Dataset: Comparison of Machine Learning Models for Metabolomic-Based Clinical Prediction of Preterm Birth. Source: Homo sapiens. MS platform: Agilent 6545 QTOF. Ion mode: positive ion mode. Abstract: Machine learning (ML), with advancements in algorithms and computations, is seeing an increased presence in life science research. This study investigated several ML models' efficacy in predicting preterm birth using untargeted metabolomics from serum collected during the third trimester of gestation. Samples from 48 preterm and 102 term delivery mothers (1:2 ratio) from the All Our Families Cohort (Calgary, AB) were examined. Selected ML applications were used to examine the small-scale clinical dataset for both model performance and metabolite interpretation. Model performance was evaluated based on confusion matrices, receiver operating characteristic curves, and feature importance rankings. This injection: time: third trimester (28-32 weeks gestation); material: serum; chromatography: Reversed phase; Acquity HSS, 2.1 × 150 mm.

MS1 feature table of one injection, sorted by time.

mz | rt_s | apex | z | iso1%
340.022 | 505 | 1.7e3 | - | -
531.218 | 505 | 1.3e3 | 1 | 27
529.136 | 505 | 1.2e3 | - | -
204.980 | 505 | 8.0e2 | - | -
303.116 | 505 | 7.9e2 | 2 | 42
454.281 | 505 | 7.8e2 | - | -
169.086 | 505 | 7.7e2 | - | -
546.126 | 505 | 7.5e2 | - | -
92.026 | 505 | 7.1e2 | - | -
353.113 | 506 | 3.1e3 | 2 | 37
93.989 | 506 | 1.9e3 | - | -
181.038 | 506 | 1.7e3 | 2 | 21
368.017 | 506 | 7.8e2 | - | -
258.557 | 506 | 7.7e2 | - | -
250.056 | 506 | 7.3e2 | - | -
159.525 | 506 | 6.7e2 | - | -
172.052 | 506 | 2.8e3 | 2 | 20
114.502 | 506 | 2.2e3 | - | -
233.011 | 506 | 8.8e2 | - | -
251.056 | 506 | 8.6e2 | - | -
299.182 | 506 | 5.6e3 | 1 | 14
549.359 | 506 | 3.2e3 | 1 | 25
137.522 | 507 | 2.6e3 | - | -
275.161 | 507 | 2.3e3 | 1 | 21
179.106 | 507 | 8.4e2 | - | -
251.127 | 507 | 1.2e3 | - | -
432.268 | 508 | 7.2e2 | - | -
349.161 | 508 | 1.2e3 | - | -
505.333 | 508 | 4.6e3 | 1 | 22
417.247 | 508 | 6.8e2 | - | -
437.192 | 509 | 3.7e3 | 1 | 21
313.176 | 509 | 6.7e2 | - | -
381.150 | 509 | 1.2e3 | - | -
316.320 | 509 | 8.0e2 | - | -
449.249 | 510 | 2.1e3 | 1 | 26
228.101 | 510 | 9.2e2 | - | -
272.293 | 510 | 1.1e3 | - | -
229.142 | 510 | 7.4e2 | - | -
319.150 | 510 | 3.0e3 | - | -
337.161 | 510 | 2.0e3 | 1 | 17
257.114 | 510 | 7.5e2 | - | -
405.223 | 511 | 8.4e2 | - | -
461.307 | 511 | 5.6e3 | 1 | 20
363.176 | 512 | 3.4e3 | 1 | 18
171.138 | 512 | 1.0e3 | - | -
153.127 | 512 | 1.0e3 | - | -
445.198 | 512 | 8.4e2 | - | -
231.135 | 512 | 1.9e3 | - | -
335.218 | 512 | 1.2e3 | - | -
209.153 | 512 | 3.6e3 | 1 | 13
213.096 | 512 | 2.5e3 | 2 | 23
233.609 | 512 | 1.3e3 | 2 | 33
253.119 | 512 | 1.0e3 | - | -
326.195 | 512 | 7.3e2 | - | -
332.315 | 513 | 3.7e3 | 1 | 20
121.089 | 513 | 3.0e3 | - | -
404.262 | 513 | 7.1e2 | - | -
431.200 | 513 | 6.8e2 | - | -
306.203 | 513 | 1.8e3 | - | -
425.183 | 513 | 6.8e2 | - | -
122.096 | 513 | 2.9e3 | - | -
317.171 | 513 | 1.2e3 | - | -
483.254 | 513 | 9.5e2 | 1 | 32
330.299 | 513 | 7.6e2 | - | -
297.177 | 514 | 2.4e3 | - | -
269.208 | 514 | 8.7e2 | - | -
303.156 | 514 | 1.5e3 | - | -
199.169 | 514 | 7.1e2 | - | -
389.228 | 515 | 1.2e3 | 1 | 37
186.185 | 515 | 4.3e3 | - | -
615.380 | 515 | 7.8e2 | - | -
321.166 | 516 | 2.9e3 | 1 | 17
417.281 | 516 | 5.7e3 | 1 | 17
249.145 | 516 | 1.7e3 | 1 | 20
335.181 | 516 | 1.7e3 | 1 | 17
128.951 | 516 | 1.7e3 | - | -
207.136 | 516 | 1.5e3 | - | -
415.209 | 516 | 8.2e2 | - | -
491.298 | 516 | 6.6e2 | 2 | 55
347.246 | 516 | 1.3e3 | 1 | 31
185.154 | 516 | 6.8e2 | - | -
395.202 | 517 | 5.4e3 | 1 | 19
347.181 | 517 | 1.4e3 | - | -
405.186 | 517 | 1.2e3 | 1 | 23
179.106 | 517 | 7.4e2 | - | -
615.881 | 517 | 7.1e2 | - | -
355.147 | 517 | 8.3e2 | - | -
379.207 | 518 | 1.6e3 | - | -
315.155 | 518 | 2.0e3 | 1 | 16
195.583 | 518 | 1.5e3 | 2 | 38
389.192 | 518 | 7.8e2 | - | -
469.286 | 518 | 7.5e2 | - | -
252.122 | 519 | 2.1e3 | - | -
272.293 | 519 | 8.8e2 | - | -
331.223 | 519 | 8.7e2 | - | -
261.145 | 519 | 2.0e3 | 1 | 18
273.145 | 519 | 5.4e3 | 1 | 13
332.315 | 519 | 3.1e3 | 1 | 21
251.163 | 519 | 2.8e3 | 1 | 18
327.006 | 519 | 1.2e3 | - | -
135.080 | 519 | 1.2e3 | - | -
352.983 | 519 | 1.1e3 | - | -
98.984 | 519 | 1.1e3 | - | -
365.192 | 519 | 7.1e2 | - | -
317.135 | 520 | 5.2e3 | 1 | 14
348.988 | 520 | 4.2e3 | 1 | 8
289.176 | 520 | 2.6e3 | 1 | 16
571.354 | 520 | 9.0e2 | 2 | 56
313.124 | 520 | 8.8e2 | - | -
417.222 | 520 | 7.6e2 | - | -
523.300 | 520 | 7.6e2 | - | -
165.572 | 520 | 7.5e2 | - | -
329.003 | 520 | 1.2e3 | - | -
325.197 | 520 | 8.1e2 | - | -
119.085 | 520 | 7.2e2 | - | -
373.254 | 520 | 2.4e3 | 1 | 20
331.187 | 520 | 2.0e3 | 1 | 24
239.124 | 520 | 1.0e3 | - | -
212.200 | 520 | 9.0e2 | - | -
339.213 | 521 | 1.3e3 | 1 | 24
258.278 | 521 | 1.1e3 | - | -
549.343 | 521 | 8.4e2 | 2 | 70
255.194 | 521 | 8.9e2 | - | -
407.202 | 522 | 2.2e3 | - | -
345.202 | 522 | 4.1e3 | 1 | 18
425.260 | 522 | 1.3e3 | - | -
237.184 | 522 | 7.3e2 | - | -
289.200 | 522 | 3.9e3 | 1 | 17
184.590 | 522 | 6.7e2 | - | -
341.171 | 523 | 2.7e3 | - | -
101.950 | 523 | 1.4e3 | - | -
517.274 | 523 | 9.7e2 | 1 | 40
371.325 | 523 | 7.9e2 | - | -
361.257 | 523 | 1.2e3 | - | -
343.246 | 523 | 1.1e3 | 1 | 32
265.140 | 524 | 4.4e3 | 1 | 16
330.299 | 524 | 2.5e3 | 1 | 22
293.135 | 524 | 1.1e3 | - | -
329.171 | 524 | 8.2e2 | - | -
527.328 | 524 | 7.6e2 | 2 | 57
96.960 | 525 | 7.4e2 | - | -
316.187 | 525 | 2.9e3 | 1 | 20
363.176 | 525 | 1.3e3 | 1 | 26
186.956 | 525 | 1.1e3 | - | -
186.185 | 525 | 9.1e2 | - | -
403.246 | 525 | 1.5e3 | 2 | 41
235.167 | 526 | 2.8e3 | - | -
389.228 | 526 | 1.5e3 | - | -
188.070 | 526 | 9.2e2 | - | -
505.316 | 526 | 6.9e2 | - | -
237.145 | 527 | 1.1e3 | - | -
122.096 | 527 | 1.1e3 | - | -
433.254 | 527 | 2.7e3 | 1 | 19
621.416 | 527 | 1.1e3 | 1 | 38
739.479 | 527 | 9.0e2 | 1 | 44
381.234 | 528 | 1.4e3 | - | -
253.631 | 528 | 8.3e2 | - | -
468.306 | 529 | 3.0e3 | 1 | 21
398.240 | 529 | 1.9e3 | 1 | 24
351.214 | 529 | 8.1e2 | - | -
490.289 | 529 | 1.3e3 | - | -
195.137 | 529 | 6.7e2 | - | -
167.078 | 529 | 7.4e2 | - | -
235.109 | 530 | 6.7e2 | - | -
348.131 | 530 | 6.7e2 | - | -
453.244 | 530 | 4.9e3 | 1 | 21
163.585 | 530 | 3.4e3 | 2 | 18
412.320 | 530 | 2.6e3 | 1 | 28
331.142 | 530 | 1.5e3 | - | -
431.261 | 530 | 1.1e3 | - | -
266.164 | 530 | 8.0e2 | - | -
143.072 | 530 | 7.9e2 | - | -
131.001 | 530 | 7.6e2 | - | -
279.156 | 531 | 2.6e3 | 1 | 18
335.145 | 531 | 1.6e3 | - | -
233.586 | 531 | 1.7e3 | - | -
777.392 | 531 | 1.5e3 | 1 | 37
172.170 | 531 | 2.9e3 | 1 | 9
695.453 | 531 | 1.9e3 | - | -
432.250 | 531 | 1.8e3 | - | -
254.100 | 531 | 1.4e3 | 2 | 28
823.375 | 531 | 7.7e2 | 1 | 46
299.220 | 531 | 6.7e2 | - | -
795.358 | 532 | 1.2e3 | 1 | 39
181.075 | 532 | 9.3e2 | - | -
404.218 | 532 | 8.4e2 | - | -
160.562 | 532 | 1.9e3 | 2 | 17
234.148 | 532 | 1.2e3 | - | -
651.427 | 534 | 3.2e3 | - | -
379.171 | 535 | 1.8e3 | - | -
652.430 | 535 | 9.4e2 | - | -
247.166 | 535 | 2.5e3 | 1 | 14
369.225 | 535 | 1.7e3 | 1 | 24
351.176 | 535 | 8.7e2 | - | -
316.187 | 535 | 4.0e3 | - | -
375.212 | 535 | 2.3e3 | - | -
319.187 | 536 | 3.2e3 | - | -
317.172 | 536 | 1.7e3 | - | -
305.171 | 536 | 1.4e3 | - | -
608.404 | 536 | 1.3e3 | 1 | 24
